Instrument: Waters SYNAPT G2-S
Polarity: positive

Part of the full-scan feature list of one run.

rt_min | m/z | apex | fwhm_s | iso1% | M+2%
1.18 | 261.145 | 1.2e3 | 23 | - | -
1.18 | 267.078 | 1.1e3 | 15 | - | -
1.18 | 170.118 | 5.5e2 | 25 | - | -
1.18 | 141.019 | 5.1e2 | 21 | - | -
1.24 | 288.122 | 2.9e3 | 25 | - | -
1.24 | 168.114 | 2.6e3 | 37 | - | -
1.24 | 198.074 | 2.5e3 | 20 | - | -
1.24 | 173.165 | 2.3e3 | 21 | - | -
1.24 | 167.082 | 2.2e3 | 21 | - | -
1.24 | 140.046 | 2.2e3 | 16 | - | -
1.24 | 253.116 | 1.8e3 | 20 | - | -
1.24 | 222.038 | 1.6e3 | 16 | - | -
1.24 | 281.074 | 1.2e3 | 28 | - | -
1.24 | 375.187 | 7.8e2 | 23 | - | -
1.24 | 385.191 | 6.9e2 | 21 | - | -
1.24 | 193.930 | 5.0e2 | 32 | - | -
1.32 | 260.059 | 2.9e3 | 13 | - | -
1.32 | 142.123 | 2.7e3 | 21 | - | -
1.32 | 365.174 | 2.5e3 | 13 | - | -
1.32 | 185.093 | 2.5e3 | 28 | - | -
1.32 | 229.032 | 2.3e3 | 25 | - | -
1.32 | 136.932 | 2.2e3 | 53 | - | -
1.32 | 149.072 | 1.6e3 | 28 | - | -
1.32 | 366.177 | 1.2e3 | 40 | - | -
1.32 | 269.161 | 1.1e3 | 28 | - | -
1.32 | 274.165 | 1.1e3 | 21 | - | -
1.32 | 234.135 | 9.2e2 | 25 | - | -
1.32 | 330.117 | 7.4e2 | 20 | - | -
1.32 | 110.009 | 5.5e2 | 20 | - | -
1.37 | 160.074 | 2.9e3 | 16 | - | -
1.37 | 172.037 | 2.7e3 | 12 | - | -
1.37 | 185.043 | 1.8e3 | 20 | - | -
1.37 | 210.135 | 1.6e3 | 13 | - | -
1.37 | 175.049 | 1.6e3 | 16 | - | -
1.37 | 137.061 | 1.4e3 | 20 | - | -
1.37 | 190.017 | 1.4e3 | 20 | - | -
1.37 | 113.964 | 1.1e3 | 48 | - | -
1.37 | 237.087 | 1.1e3 | 36 | - | -
1.37 | 273.060 | 9.2e2 | 23 | - | -
1.37 | 255.097 | 5.5e2 | 28 | - | -
1.37 | 115.966 | 3.4e2 | 15 | - | -
1.45 | 149.023 | 3.1e3 | 15 | - | -
1.45 | 104.071 | 9.5e2 | 12 | - | -
1.45 | 380.088 | 8.6e2 | 25 | - | -
1.45 | 401.067 | 4.8e2 | 23 | - | -
1.51 | 252.109 | 3.4e3 | 12 | - | -
1.51 | 140.083 | 3.0e3 | 16 | - | -
1.51 | 243.041 | 2.1e3 | 28 | - | -
1.51 | 283.141 | 1.6e3 | 23 | - | -
1.51 | 195.912 | 1.4e3 | 23 | - | -
1.51 | 250.960 | 1.0e3 | 15 | - | -
1.51 | 225.086 | 8.2e2 | 32 | - | -
1.51 | 164.036 | 6.6e2 | 20 | - | -
1.51 | 321.081 | 5.5e2 | 20 | - | -
1.51 | 284.023 | 5.4e2 | 20 | - | -
1.57 | 279.095 | 2.4e3 | 28 | - | -
1.57 | 155.082 | 2.3e3 | 15 | - | -
1.57 | 167.032 | 1.5e3 | 33 | - | -
1.57 | 165.016 | 7.0e2 | 28 | - | -
1.71 | 226.070 | 2.3e3 | 36 | - | -
1.71 | 120.045 | 1.5e3 | 13 | - | -
1.71 | 137.988 | 1.0e3 | 45 | - | -
1.79 | 124.077 | 2.3e3 | 32 | - | -
1.79 | 290.137 | 2.2e3 | 20 | - | -
1.79 | 179.119 | 2.2e3 | 12 | - | -
1.85 | 156.078 | 3.1e3 | 41 | - | -
1.85 | 272.126 | 2.9e3 | 13 | - | -
1.85 | 222.113 | 2.8e3 | 42 | - | -
1.85 | 325.053 | 2.8e3 | 17 | - | -
1.85 | 191.082 | 2.1e3 | 29 | - | -
1.85 | 122.061 | 1.5e3 | 24 | - | -
1.93 | 224.092 | 3.2e3 | 32 | - | -
1.93 | 177.103 | 3.2e3 | 24 | - | -
1.93 | 222.076 | 3.2e3 | 34 | - | -
1.93 | 269.150 | 3.1e3 | 21 | - | -
1.93 | 234.077 | 3.1e3 | 42 | - | -
1.93 | 208.133 | 2.8e3 | 37 | - | -
1.93 | 236.128 | 2.7e3 | 29 | - | -
1.93 | 381.079 | 2.6e3 | 34 | - | -
1.93 | 299.109 | 2.5e3 | 38 | - | -
1.93 | 230.118 | 2.5e3 | 25 | - | -
1.93 | 147.093 | 2.5e3 | 24 | - | -
1.93 | 193.098 | 1.8e3 | 21 | - | -
1.93 | 149.072 | 1.7e3 | 29 | - | -
1.93 | 215.139 | 1.7e3 | 17 | - | -
1.93 | 162.092 | 1.6e3 | 24 | - | -
1.93 | 415.120 | 1.4e3 | 24 | - | -
1.99 | 155.071 | 3.0e3 | 61 | - | -
1.99 | 161.072 | 2.9e3 | 24 | - | -
1.99 | 252.123 | 2.5e3 | 46 | - | -
1.99 | 240.123 | 2.4e3 | 29 | - | -
1.99 | 353.085 | 2.3e3 | 70 | - | -
1.99 | 210.076 | 2.1e3 | 37 | - | -
1.99 | 169.050 | 2.1e3 | 37 | - | -
1.99 | 239.139 | 2.0e3 | 21 | - | -
1.99 | 164.037 | 1.6e3 | 21 | - | -
2.05 | 234.113 | 3.1e3 | 41 | - | -
2.05 | 290.103 | 3.0e3 | 38 | - | -
2.05 | 206.082 | 3.0e3 | 46 | - | -
2.05 | 253.068 | 2.9e3 | 25 | - | -
